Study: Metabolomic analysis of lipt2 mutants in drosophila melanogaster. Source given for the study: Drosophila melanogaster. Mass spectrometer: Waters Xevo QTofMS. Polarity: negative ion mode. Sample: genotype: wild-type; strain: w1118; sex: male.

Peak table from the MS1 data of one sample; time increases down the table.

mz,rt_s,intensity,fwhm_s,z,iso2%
125.046,915,6.8e0,5,-,-
735.497,915,1.4e1,5,-,-
863.565,915,7.9e0,6,-,-
316.950,916,6.1e0,6,-,-
209.009,917,1.4e1,10,-,-
182.988,917,1.1e1,6,-,-
234.980,917,8.9e0,5,-,-
60.020,917,7.1e0,8,-,-
944.506,917,4.1e0,4,-,-
329.271,918,1.1e1,4,-,-
105.015,918,8.7e0,13,-,-
611.402,918,5.1e0,4,-,-
103.039,918,5.1e0,8,-,-
344.973,918,4.1e0,7,-,-
180.975,919,6.5e0,5,-,-
115.073,919,6.1e0,5,-,-
260.962,919,4.3e0,4,-,-
148.068,919,4.3e0,5,-,-
104.951,920,4.1e0,4,-,-
368.361,920,1.4e1,2,-,-
657.503,920,1.2e1,4,-,-
197.001,920,1.2e1,10,-,-
182.992,921,1.1e1,9,-,-
282.255,921,8.1e0,2,-,-
114.990,921,5.1e0,5,-,-
223.021,922,1.0e1,9,-,-
535.382,922,5.1e0,5,-,-
521.376,923,1.2e1,8,-,-
401.137,924,4.1e0,3,-,-
239.074,924,3.0e0,6,-,-
60.018,925,7.1e0,8,-,-
68.996,925,5.1e0,8,-,-
96.965,925,3.0e0,5,-,-
857.549,926,9.1e0,7,-,-
180.979,926,8.1e0,6,-,-
111.024,926,7.1e0,15,-,-
109.041,926,3.0e0,3,-,-
143.031,927,9.1e0,5,-,-
102.929,927,4.7e0,6,-,-
465.343,927,1.2e1,8,-,-
110.982,928,3.0e0,9,-,-
817.586,929,1.1e1,4,-,-
896.549,929,6.1e0,11,-,-
128.005,929,1.4e1,12,-,-
102.955,929,9.1e0,4,-,-
68.992,929,5.1e0,8,-,-
223.021,930,1.2e1,12,-,-
129.011,930,5.1e0,8,-,-
129.094,930,5.1e0,8,-,-
908.578,932,1.4e1,4,-,-
701.488,932,1.0e1,8,-,-
856.570,932,7.1e0,6,-,-
909.562,932,8.1e0,3,-,-
895.567,932,8.1e0,4,-,-
282.254,932,5.1e0,6,-,-
132.939,932,3.0e0,4,-,-
117.054,934,4.1e0,11,-,-
113.990,935,1.4e1,6,-,-
75.007,935,1.1e1,3,-,-
227.204,935,1.0e1,9,-,-
505.328,935,8.9e0,4,-,-
125.042,935,6.1e0,8,-,-
165.040,935,3.0e0,7,-,-
197.004,936,1.1e1,4,-,-
82.942,936,3.0e0,4,-,-
166.992,936,6.0e0,5,-,-
94.981,936,2.0e0,9,-,-
128.007,939,1.6e1,5,-,-
884.563,940,1.2e1,6,-,-
87.044,940,5.1e0,11,-,-
342.230,940,4.1e0,5,-,-
113.987,941,1.3e1,7,-,-
60.019,941,6.1e0,6,-,-
832.576,941,6.2e0,3,-,-
114.050,941,4.1e0,4,-,-
143.108,942,6.0e0,3,-,-
719.699,942,5.1e0,5,-,-
401.134,942,3.0e0,6,-,-
131.942,945,9.1e0,6,-,-
493.354,945,8.1e0,7,-,-
115.069,945,3.0e0,6,-,-
155.062,945,2.0e0,6,-,-
126.941,946,5.1e0,9,-,-
253.225,946,4.6e0,10,-,-
180.974,946,1.0e1,15,-,-
114.220,946,2.0e0,6,-,-
608.502,946,2.0e0,4,-,-
135.046,947,3.0e0,6,-,-
280.236,948,1.6e1,10,-,-
465.344,948,9.1e0,6,-,-
831.608,948,5.6e0,4,-,-
114.892,948,2.0e0,8,-,-
479.353,948,1.3e1,3,-,-
128.004,949,1.7e1,15,-,-
796.494,949,3.4e0,6,-,-
307.020,950,8.3e0,6,-,-
87.042,950,6.7e0,6,-,-
141.411,950,2.0e0,4,-,-
105.023,950,8.5e0,4,-,-
262.978,951,1.5e1,8,-,-
126.934,951,8.1e0,8,-,-
60.021,951,5.1e0,6,-,-
98.937,952,1.3e1,9,-,-
157.014,952,8.9e0,5,-,-
277.212,952,7.6e0,4,-,-
302.968,952,6.1e0,9,-,-
132.941,953,9.1e0,7,-,-
506.337,953,9.1e0,7,-,-
61.991,953,4.1e0,6,-,-
661.508,953,1.6e1,4,-,-
168.987,953,1.1e1,6,-,-
341.110,953,8.1e0,7,-,-
480.938,953,2.0e0,8,-,-
792.584,954,9.4e0,9,-,-
141.239,954,6.1e0,8,-,-
84.991,955,7.1e0,11,-,-
101.064,955,3.0e0,8,-,-
351.251,955,7.1e0,5,-,-
853.500,955,4.1e0,6,-,-
285.264,957,9.1e0,4,-,-
291.011,957,7.9e0,6,-,-
75.010,958,5.1e0,8,-,-
83.009,958,3.0e0,5,-,-
123.009,958,2.0e0,5,-,-
811.540,959,1.3e1,6,-,-
105.015,959,7.7e0,6,-,-
872.584,959,7.1e0,4,-,-
253.226,960,5.6e0,7,-,-
669.526,960,5.2e0,6,-,-
129.003,960,6.6e0,7,-,-
946.484,961,7.1e0,6,-,-
846.625,961,4.1e0,5,-,-
102.958,962,1.1e1,13,-,-
169.054,962,2.0e0,4,-,-
465.337,962,1.4e1,7,-,-
727.557,962,1.2e1,7,-,-
111.026,962,1.0e1,11,-,-
493.363,962,8.1e0,2,-,-
157.000,963,1.4e1,5,-,-
329.273,963,1.1e1,6,-,-
105.019,963,1.1e1,11,-,-
212.981,963,1.0e1,6,-,-
311.307,963,4.1e0,8,-,-
591.283,964,1.1e1,4,-,-
845.615,964,1.0e1,6,-,-
741.557,964,4.9e0,4,-,-
104.952,964,3.3e0,6,-,-
61.023,964,3.0e0,3,-,-
113.987,964,1.6e1,7,-,-
262.977,964,1.2e1,7,-,-
116.969,964,4.1e0,4,-,-
82.946,964,4.1e0,8,-,-
144.695,965,2.0e0,6,-,-
234.981,966,1.5e1,8,-,-
83.015,966,4.1e0,10,-,-
278.993,966,4.1e0,3,-,-
707.318,966,3.0e0,7,-,-
110.978,966,3.0e0,8,-,-
68.996,967,8.1e0,8,-,-
162.986,967,5.1e0,6,-,-
588.912,967,4.1e0,5,-,-
113.902,967,4.1e0,4,-,-
437.344,967,4.1e0,5,-,-
307.225,967,9.1e0,8,-,-
97.013,967,4.1e0,13,-,-
157.091,967,3.7e0,6,-,-
129.124,967,3.0e0,5,-,-
652.527,968,1.6e1,6,-,-
530.462,968,1.0e1,4,-,-
171.138,968,6.1e0,5,-,-
282.251,969,6.1e0,7,-,-
128.646,969,3.0e0,4,-,-
135.044,969,3.0e0,8,-,-
194.989,969,1.2e1,8,-,-
301.237,969,1.1e1,5,-,-
168.991,970,1.1e1,5,-,-
111.024,970,7.1e0,6,-,-
700.495,970,6.1e0,5,-,-
204.124,970,2.0e0,3,-,-
124.037,970,2.0e0,6,-,-
113.987,971,1.5e1,6,-,-
329.265,971,1.0e1,6,-,-
351.252,971,1.1e1,10,-,-
143.105,971,1.0e1,8,-,-
683.557,971,8.1e0,7,-,-
337.233,971,5.1e0,7,-,-
702.542,972,1.0e1,6,-,-
97.013,972,4.1e0,13,-,-
102.932,973,1.3e1,8,-,-
740.522,973,8.5e0,8,-,-
68.994,973,6.1e0,4,-,-
75.006,973,3.0e0,11,-,-
201.866,973,3.0e0,6,-,-
101.024,973,2.0e0,10,-,-
844.622,974,5.1e0,4,-,-
132.946,974,1.3e1,5,-,-
200.860,974,6.1e0,5,-,-
162.977,975,4.1e0,2,-,-
102.955,976,1.5e1,8,-,-
87.049,976,5.1e0,4,-,-
